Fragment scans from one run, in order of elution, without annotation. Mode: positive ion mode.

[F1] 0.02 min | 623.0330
287.952=7%
289.943=9%
329.956=5%
331.952=12%
333.954=5%
351.959=8%
393.972=25%
395.969=5%
413.979=15%
415.977=13%
455.987=18%
457.988=7%
475.994=22%
477.992=39%
540.008=95%
541.007=12%
558.019=34%
623.032=100%

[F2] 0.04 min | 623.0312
269.934=5%
287.947=6%
289.942=8%
331.953=10%
351.959=7%
393.968=24%
413.977=16%
415.970=13%
455.987=23%
457.990=8%
475.995=24%
477.990=38%
478.992=5%
540.005=100%
541.008=10%
558.018=29%
559.015=4%
623.030=100%

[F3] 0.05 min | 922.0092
301.134=7%
643.888=3%
680.725=3%
713.940=3%
789.994=3%
922.008=100%

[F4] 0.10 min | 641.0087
601.910=36%
601.961=24%
602.028=100%
603.030=42%
621.975=25%

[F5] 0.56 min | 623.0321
287.947=6%
289.943=9%
290.924=7%
291.939=6%
329.959=6%
331.953=12%
351.957=8%
393.970=26%
413.978=17%
415.971=16%
455.984=21%
457.985=7%
475.993=22%
477.987=36%
540.006=100%
541.011=14%
558.014=35%
623.031=77%

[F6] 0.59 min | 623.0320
204.975=6%
289.944=8%
331.952=14%
351.960=9%
353.961=6%
373.966=7%
393.970=22%
413.976=15%
415.973=19%
455.987=22%
457.978=6%
475.990=25%
477.990=48%
540.006=100%
541.007=13%
558.019=40%
559.013=7%
623.033=99%

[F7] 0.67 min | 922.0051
204.090=100%
345.036=78%
448.081=61%
790.007=72%

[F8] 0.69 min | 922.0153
204.089=6%
258.136=5%
339.161=5%
371.091=5%
488.236=5%
517.939=5%
529.153=5%
790.002=5%
922.018=100%

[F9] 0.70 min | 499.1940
125.073=7%
136.048=7%
153.063=8%
155.081=10%
257.067=7%
259.108=100%
260.111=24%
289.122=19%
290.110=11%
301.119=47%
302.127=13%
319.039=7%
319.086=9%
319.129=68%
320.136=18%
337.119=8%
481.172=7%
482.190=9%

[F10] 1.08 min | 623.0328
289.944=8%
290.925=6%
291.938=5%
331.954=13%
351.961=10%
353.956=5%
393.970=24%
413.977=17%
415.973=16%
455.991=21%
457.986=7%
475.992=24%
477.990=40%
478.981=6%
540.006=100%
541.008=12%
558.015=33%
623.034=91%

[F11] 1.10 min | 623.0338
287.950=6%
289.944=9%
331.956=14%
351.958=8%
353.957=7%
393.969=23%
395.967=6%
413.975=14%
415.974=15%
455.986=21%
457.979=6%
475.995=24%
477.990=44%
478.988=5%
540.007=100%
541.009=13%
558.019=29%
623.031=81%

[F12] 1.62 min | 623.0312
287.950=6%
289.942=8%
291.940=6%
329.959=6%
331.954=14%
351.961=11%
373.964=5%
393.973=22%
413.977=13%
415.970=13%
455.987=19%
457.984=6%
475.994=26%
477.987=41%
540.007=100%
541.009=14%
558.016=34%
623.032=82%

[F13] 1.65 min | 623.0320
269.939=6%
289.943=7%
291.939=5%
331.952=11%
333.950=5%
351.960=7%
393.970=23%
413.974=17%
415.972=17%
455.986=21%
457.979=7%
475.995=25%
477.990=44%
539.899=5%
540.006=100%
541.010=12%
558.018=36%
623.033=97%

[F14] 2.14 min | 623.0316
125.992=6%
289.944=5%
331.955=11%
351.960=8%
352.949=6%
353.956=5%
393.969=23%
413.978=16%
415.975=18%
455.983=20%
457.985=7%
475.993=25%
477.991=41%
540.004=100%
541.008=11%
558.015=34%
559.019=6%
623.032=84%

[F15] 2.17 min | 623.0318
289.944=9%
291.943=6%
329.961=5%
331.954=13%
351.962=8%
353.951=5%
393.970=24%
413.977=16%
415.976=12%
455.988=24%
457.987=6%
475.996=25%
477.991=39%
478.989=6%
540.005=100%
541.006=12%
558.019=35%
623.032=90%

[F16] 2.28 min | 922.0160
112.049=4%
269.157=4%
580.071=3%
616.118=4%
790.002=5%
884.246=3%
922.015=100%

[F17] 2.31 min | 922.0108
361.129=3%
399.140=3%
405.241=3%
570.199=3%
655.117=3%
677.974=4%
678.901=3%
789.985=5%
922.013=100%

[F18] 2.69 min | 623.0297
287.948=6%
289.946=10%
331.954=13%
333.949=6%
351.961=15%
353.959=7%
373.957=6%
393.969=30%
395.959=6%
413.977=17%
415.972=17%
455.989=26%
475.992=21%
477.990=44%
540.006=100%
541.010=14%
558.016=34%
623.032=93%

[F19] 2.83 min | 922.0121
109.061=5%
130.101=3%
136.074=3%
138.048=5%
188.039=3%
204.094=3%
286.192=4%
301.067=5%
504.310=3%
534.125=4%
556.200=3%
588.151=5%
615.206=3%
734.091=3%
790.004=8%
922.012=100%

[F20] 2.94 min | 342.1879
108.010=13%
114.064=10%
125.997=9%
126.024=100%
128.015=8%
128.065=13%
130.051=7%
130.086=7%
147.116=6%
195.113=10%
197.128=6%
198.138=7%
244.174=6%
282.136=7%
297.106=7%
299.180=6%
299.199=6%
340.215=7%

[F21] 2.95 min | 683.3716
128.065=4%
276.138=5%
374.136=4%
386.266=14%
512.294=5%
539.981=5%
540.357=6%
541.290=7%
556.309=4%
558.358=24%
560.245=4%
562.226=5%
622.022=32%
623.039=7%
665.367=10%
666.354=9%
667.254=4%
683.370=100%

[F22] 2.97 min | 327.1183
126.021=11%
146.064=9%
152.063=12%
156.075=10%
173.064=6%
181.125=6%
184.090=7%
194.104=5%
210.076=6%
233.032=5%
236.088=16%
240.098=6%
248.070=6%
251.050=8%
254.094=17%
264.086=5%
281.112=100%
282.117=25%

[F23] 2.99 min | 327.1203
126.018=7%
136.060=5%
152.064=5%
156.082=4%
171.075=4%
175.109=5%
195.068=5%
196.079=5%
202.076=5%
203.069=5%
219.060=5%
227.080=5%
233.037=8%
236.094=12%
237.097=5%
254.103=16%
281.112=100%
282.107=18%

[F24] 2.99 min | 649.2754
151.094=9%
199.148=9%
208.064=8%
308.154=8%
385.165=8%
452.218=9%
460.242=9%
488.222=11%
506.187=13%
506.253=44%
507.245=10%
508.260=11%
523.289=15%
524.108=10%
524.266=100%
525.272=21%
581.182=8%
631.253=9%

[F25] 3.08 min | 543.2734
126.019=11%
128.070=11%
249.164=9%
295.166=8%
336.231=8%
337.184=9%
354.228=10%
355.196=12%
382.236=14%
383.183=10%
383.231=11%
400.249=45%
401.248=14%
418.193=9%
418.260=65%
419.264=19%
525.257=19%
543.270=100%

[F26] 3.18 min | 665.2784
138.022=31%
349.212=34%
367.222=43%
385.235=56%
386.234=15%
492.249=23%
504.242=15%
510.250=100%
511.254=33%
524.276=34%
528.252=19%
540.279=22%
541.285=29%
541.306=29%
542.287=79%
543.293=35%
649.287=15%
665.275=30%

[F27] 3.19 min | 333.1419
108.012=9%
120.001=10%
120.013=15%
126.021=95%
138.022=100%
153.088=12%
175.103=9%
179.065=8%
183.116=8%
185.126=11%
209.139=16%
213.166=16%
225.166=9%
227.109=8%
259.169=8%
261.103=8%
281.181=8%
321.222=11%

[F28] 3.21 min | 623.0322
269.937=6%
287.945=7%
289.941=7%
290.923=6%
329.959=6%
331.951=12%
351.960=9%
393.971=23%
413.977=15%
415.972=12%
455.986=19%
457.981=6%
475.993=26%
477.989=39%
540.006=100%
541.013=14%
558.020=34%
623.032=96%

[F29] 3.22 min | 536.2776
373.225=1%
375.246=2%
391.229=2%
392.224=1%
392.269=1%
393.252=5%
394.263=1%
409.241=1%
410.280=2%
411.263=29%
412.268=10%
413.272=2%
516.252=1%
518.216=2%
518.272=7%
519.276=2%
520.268=1%
536.277=100%

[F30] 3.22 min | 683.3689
128.069=7%
231.125=7%
510.267=6%
513.334=6%
536.280=10%
540.352=10%
541.309=6%
557.282=6%
558.289=7%
558.362=19%
559.331=6%
622.034=19%
623.022=6%
663.230=6%
665.360=8%
666.367=7%
680.323=7%
683.367=100%

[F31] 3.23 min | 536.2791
347.245=1%
375.249=2%
393.190=1%
393.250=5%
394.258=2%
410.276=3%
411.150=1%
411.264=37%
412.266=10%
413.270=2%
518.267=10%
519.262=3%
520.265=1%
536.278=100%

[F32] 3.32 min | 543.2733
291.209=9%
311.202=9%
319.202=9%
337.215=17%
354.244=32%
355.226=10%
356.262=14%
382.232=10%
383.220=9%
399.244=8%
400.247=69%
401.256=29%
417.272=37%
418.257=82%
419.258=28%
525.240=10%
525.270=17%
543.273=100%

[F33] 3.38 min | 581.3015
126.023=30%
136.078=17%
148.004=27%
405.202=13%
409.224=13%
418.255=13%
436.279=61%
437.284=25%
438.270=33%
440.247=13%
454.297=25%
455.290=100%
456.290=50%
458.223=13%
565.265=40%
566.287=16%
579.290=18%
581.308=69%

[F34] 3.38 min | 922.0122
244.140=5%
294.202=4%
303.127=6%
310.163=3%
316.115=3%
341.096=3%
468.203=3%
483.199=3%
566.242=4%
572.244=4%
574.246=4%
613.237=3%
614.144=3%
617.295=4%
692.257=4%
789.978=3%
893.686=4%
922.011=100%

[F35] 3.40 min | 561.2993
126.020=5%
208.063=8%
209.132=5%
351.235=7%
363.226=5%
380.258=7%
398.261=8%
399.266=5%
416.280=5%
418.278=14%
419.278=5%
435.302=32%
436.283=100%
437.290=27%
438.290=7%
505.271=7%
543.288=8%
561.299=65%

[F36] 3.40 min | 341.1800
97.091=6%
122.056=7%
126.021=66%
128.009=7%
135.112=6%
141.095=6%
143.088=5%
173.090=100%
174.082=8%
174.098=19%
185.094=29%
186.121=7%
211.147=5%
213.099=6%
233.106=5%
310.220=6%
322.176=5%
327.073=6%

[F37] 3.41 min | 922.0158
297.145=4%
386.662=5%
512.263=6%
525.247=4%
566.209=5%
574.233=5%
618.336=4%
627.247=7%
649.289=4%
669.380=4%
670.341=4%
693.304=4%
734.280=5%
735.199=5%
738.390=5%
789.993=5%
919.370=6%
922.017=100%

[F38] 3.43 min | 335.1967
120.011=8%
126.021=100%
128.065=20%
138.023=38%
145.106=9%
161.133=11%
187.146=11%
199.149=13%
201.154=9%
209.130=15%
211.153=16%
213.165=10%
253.197=13%
255.068=16%
258.148=9%
259.155=9%
276.068=10%
292.103=9%

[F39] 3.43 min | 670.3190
138.022=36%
333.208=27%
335.237=29%
351.237=29%
385.235=26%
476.241=28%
478.260=31%
494.257=35%
508.282=100%
509.289=47%
526.292=85%
527.293=45%
544.304=65%
545.306=28%
633.302=63%
634.287=26%
651.314=66%
651.380=28%

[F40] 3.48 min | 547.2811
126.020=6%
148.002=5%
208.068=3%
331.194=2%
367.227=2%
386.251=4%
404.258=19%
405.259=7%
421.283=27%
422.267=100%
423.274=29%
424.276=4%
425.272=2%
465.310=3%
529.254=4%
547.283=63%

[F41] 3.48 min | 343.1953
108.008=15%
126.022=100%
127.084=6%
128.022=7%
128.070=15%
159.122=15%
170.056=6%
173.096=17%
190.095=6%
207.106=7%
226.095=8%
265.191=7%
299.215=6%
301.209=10%
326.224=8%
327.079=9%
335.227=11%
341.203=7%

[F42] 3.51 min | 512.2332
126.023=44%
183.122=19%
195.115=28%
197.132=28%
199.149=18%
244.064=27%
251.177=18%
277.195=38%
287.184=20%
305.188=44%
323.201=100%
324.202=27%
331.205=18%
333.180=39%
349.220=23%
351.194=39%
369.204=23%
474.225=21%

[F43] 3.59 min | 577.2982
126.022=25%
416.258=9%
433.259=8%
434.193=8%
434.269=70%
435.273=24%
450.314=6%
451.300=30%
452.288=88%
453.280=28%
454.292=6%
495.324=5%
554.174=12%
559.286=51%
560.287=22%
561.303=6%
575.327=7%
577.305=100%

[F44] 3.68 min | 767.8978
323.238=4%
351.231=11%
352.234=3%
369.241=11%
370.245=3%
387.251=6%
494.256=11%
495.261=3%
512.267=100%
513.270=30%
514.268=9%
515.271=2%

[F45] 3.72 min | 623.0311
269.940=5%
287.947=5%
289.945=7%
329.958=5%
331.951=13%
351.960=9%
393.970=26%
395.969=5%
413.978=16%
415.973=15%
455.987=18%
457.982=7%
475.995=27%
477.990=41%
540.006=100%
541.006=12%
558.020=29%
623.032=98%

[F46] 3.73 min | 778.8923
323.236=3%
351.231=11%
352.233=3%
369.240=8%
370.246=3%
387.254=8%
388.258=3%
476.246=2%
494.258=10%
495.256=4%
512.266=100%
513.270=31%
514.272=10%
515.264=3%
530.283=3%
534.248=48%
535.249=14%
536.255=4%

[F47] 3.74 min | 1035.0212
351.220=3%
369.236=5%
387.257=3%
462.273=5%
480.278=5%
494.253=6%
496.265=3%
512.266=100%
513.269=31%
514.274=9%
515.270=3%
530.277=5%
534.249=31%
535.258=9%
538.278=5%
539.293=3%
1023.536=4%
1024.527=3%

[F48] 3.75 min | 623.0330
289.944=7%
290.930=5%
331.954=10%
351.961=8%
353.952=5%
393.970=18%
395.966=5%
413.975=14%
415.974=13%
455.990=19%
457.978=6%
475.991=20%
477.988=38%
478.987=6%
540.006=100%
541.010=13%
558.016=34%
623.032=98%

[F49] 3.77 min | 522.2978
126.019=14%
136.082=2%
148.002=5%
191.078=3%
211.147=4%
351.233=4%
369.251=3%
394.285=8%
395.205=3%
395.265=46%
396.274=12%
397.284=36%
398.283=9%
399.295=3%
400.255=3%
460.245=3%
520.283=21%
522.299=100%

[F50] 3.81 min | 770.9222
307.242=3%
335.236=15%
336.238=4%
353.246=15%
354.249=5%
371.255=4%
460.250=16%
461.254=5%
478.260=53%
479.264=17%
480.262=5%
496.271=100%
497.275=32%
498.273=10%
512.264=4%
514.281=81%
515.285=25%
516.281=8%

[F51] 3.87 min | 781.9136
307.243=4%
335.237=8%
353.246=16%
371.255=4%
460.246=9%
478.261=34%
479.264=12%
496.272=68%
497.274=19%
498.279=5%
514.281=61%
515.286=18%
516.286=6%
518.253=15%
519.255=5%
536.264=100%
537.267=34%
538.265=9%

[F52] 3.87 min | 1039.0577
478.260=9%
479.264=3%
496.273=40%
497.276=14%
498.273=4%
514.282=100%
515.286=33%
516.285=11%
517.284=3%
529.288=4%
536.263=44%
537.267=14%
538.268=5%
1027.561=18%
1028.565=10%
1029.552=5%
1030.566=3%

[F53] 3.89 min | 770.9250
245.154=3%
307.240=4%
335.235=10%
336.241=2%
353.245=19%
354.250=5%
371.255=6%
460.249=10%
461.251=4%
478.261=53%
479.265=16%
480.263=4%
496.271=100%
497.276=30%
498.273=9%
514.282=86%
515.285=27%
516.283=9%

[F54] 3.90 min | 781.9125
335.234=11%
353.244=11%
371.254=5%
460.254=7%
478.261=33%
479.265=10%
480.264=4%
496.273=61%
497.278=16%
498.273=7%
514.282=49%
515.287=15%
516.283=6%
518.255=14%
519.253=5%
536.265=100%
537.266=29%
538.266=12%

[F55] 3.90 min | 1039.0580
353.249=2%
478.261=8%
479.268=2%
496.272=41%
497.276=12%
498.274=4%
514.282=100%
515.285=29%
516.284=11%
517.276=2%
536.263=45%
537.269=13%
538.267=5%
1027.559=16%
1028.567=11%
1029.569=6%
1030.558=2%

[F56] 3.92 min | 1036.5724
478.260=8%
479.260=3%
496.271=36%
497.275=12%
498.272=3%
514.282=100%
515.285=30%
516.282=11%
517.283=4%
536.265=39%
537.268=11%
538.269=3%
1027.564=18%
1028.565=11%
1029.561=6%

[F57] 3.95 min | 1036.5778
478.264=9%
479.261=4%
496.273=38%
497.276=12%
498.273=5%
514.282=100%
515.284=31%
516.283=10%
517.287=4%
536.265=41%
537.267=14%
538.265=4%
1027.562=16%
1028.568=10%
1029.567=5%
1030.555=2%

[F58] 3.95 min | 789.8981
307.243=9%
335.238=16%
353.245=24%
371.253=9%
460.250=10%
478.260=55%
479.264=12%
496.271=100%
497.269=27%
498.280=7%
514.280=92%
515.285=30%
516.281=12%
518.256=12%
536.265=81%
537.270=20%
538.270=7%
558.249=8%

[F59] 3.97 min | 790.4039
335.237=16%
353.247=28%
371.258=7%
460.253=15%
478.263=57%
479.263=15%
480.270=10%
496.274=100%
497.276=24%
498.271=8%
514.285=85%
515.284=26%
516.268=8%
518.258=15%
536.265=93%
537.269=29%
538.271=9%
558.253=10%

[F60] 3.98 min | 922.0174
335.209=3%
335.239=4%
353.251=10%
354.251=4%
409.247=4%
460.252=7%
478.256=15%
479.210=4%
479.259=4%
496.192=3%
496.272=15%
497.281=6%
514.285=12%
515.263=6%
536.253=6%
537.262=6%
790.012=3%
922.011=100%

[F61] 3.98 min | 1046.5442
462.271=2%
478.256=8%
496.272=33%
497.278=10%
498.273=4%
514.282=93%
515.286=30%
516.289=9%
518.246=5%
532.301=4%
534.306=29%
535.307=9%
536.264=100%
537.270=25%
538.257=4%
1027.552=9%
1028.564=6%
1029.568=5%

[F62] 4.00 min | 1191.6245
337.251=6%
462.267=100%
463.268=27%
464.267=7%
478.261=13%
480.276=84%
481.279=23%
482.279=8%
496.270=41%
497.274=13%
498.286=93%
499.290=25%
500.289=7%
514.282=76%
515.285=24%
516.296=69%
517.299=19%
1029.582=9%

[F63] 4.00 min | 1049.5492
462.272=11%
478.263=6%
480.281=12%
481.282=5%
496.271=21%
497.269=5%
498.280=6%
499.290=4%
514.282=47%
515.283=20%
516.289=10%
534.303=27%
535.301=8%
536.264=100%
537.271=26%
538.279=18%
1029.576=6%
1049.552=7%

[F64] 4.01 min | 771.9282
307.240=7%
335.232=15%
337.245=7%
353.246=27%
371.260=15%
460.250=14%
462.268=64%
463.272=19%
478.263=51%
479.262=19%
480.277=28%
481.275=9%
496.271=100%
497.277=37%
498.278=15%
514.282=95%
515.282=28%
516.282=9%

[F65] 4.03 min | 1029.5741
335.235=8%
353.248=12%
354.248=4%
371.263=5%
460.252=10%
461.259=3%
462.266=16%
463.272=4%
478.260=47%
479.263=12%
480.270=12%
496.272=100%
497.275=29%
498.279=10%
514.282=95%
515.283=24%
516.286=11%
622.027=3%

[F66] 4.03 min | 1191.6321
353.243=10%
462.268=100%
463.272=21%
478.256=33%
480.277=69%
481.287=18%
496.270=49%
497.275=10%
498.281=58%
499.290=23%
514.270=68%
515.284=29%
516.299=61%
517.301=15%
536.265=18%
538.283=9%
682.292=9%
1029.551=8%

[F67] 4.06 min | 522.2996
126.022=20%
148.004=37%
199.148=18%
210.059=20%
227.145=29%
228.145=29%
228.179=18%
320.247=28%
337.255=26%
338.253=37%
339.259=23%
379.269=100%
380.273=38%
462.266=30%
465.270=56%
466.269=23%
504.285=67%
522.305=42%

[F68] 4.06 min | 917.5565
319.237=5%
335.234=4%
337.253=22%
351.234=11%
369.241=17%
387.255=21%
388.246=5%
404.278=70%
405.279=14%
462.163=5%
462.268=100%
463.268=24%
464.263=8%
478.249=9%
480.279=26%
481.288=7%
498.286=18%
516.290=5%

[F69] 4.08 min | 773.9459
319.241=3%
337.251=14%
338.254=4%
462.266=100%
463.270=30%
464.269=9%
480.276=42%
481.280=13%
482.280=4%
498.287=27%
499.290=9%
500.290=2%
516.298=11%
517.302=3%

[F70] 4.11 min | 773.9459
319.244=2%
337.251=15%
338.253=4%
462.266=100%
463.269=30%
464.268=9%
480.276=43%
481.280=13%
482.279=4%
498.287=29%
499.291=9%
500.286=3%
516.297=11%
517.302=4%

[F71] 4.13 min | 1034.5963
337.251=12%
338.254=3%
462.266=100%
463.269=32%
464.267=10%
480.276=48%
481.280=15%
482.278=5%
498.286=32%
499.290=10%
500.289=3%
516.297=12%
517.301=4%
1031.590=7%
1032.594=5%

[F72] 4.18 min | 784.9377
337.254=19%
413.262=9%
462.167=6%
462.266=92%
463.269=28%
464.271=8%
480.278=33%
481.280=12%
482.281=6%
498.290=21%
499.295=7%
502.259=10%
516.300=8%
520.266=22%
521.268=7%
538.282=100%
539.283=29%
540.283=10%

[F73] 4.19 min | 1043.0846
462.267=85%
463.269=24%
480.276=78%
481.284=25%
482.281=9%
498.289=100%
499.292=25%
500.284=10%
516.298=76%
517.301=18%
533.330=11%
538.281=90%
539.285=32%
540.278=10%
1031.592=74%
1032.595=48%
1033.594=24%
1034.595=8%

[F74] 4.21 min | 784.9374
337.253=19%
395.255=5%
413.265=10%
462.267=98%
463.271=27%
464.267=8%
480.278=39%
481.278=11%
484.247=6%
498.287=21%
499.290=6%
502.260=12%
516.302=11%
520.271=26%
521.274=7%
538.279=100%
539.285=26%
540.283=12%

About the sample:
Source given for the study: animalia
MS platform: maXis
Preparation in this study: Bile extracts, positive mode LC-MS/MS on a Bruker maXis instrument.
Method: positive mode LC-MS/MS, maXis
Material: bile
Study: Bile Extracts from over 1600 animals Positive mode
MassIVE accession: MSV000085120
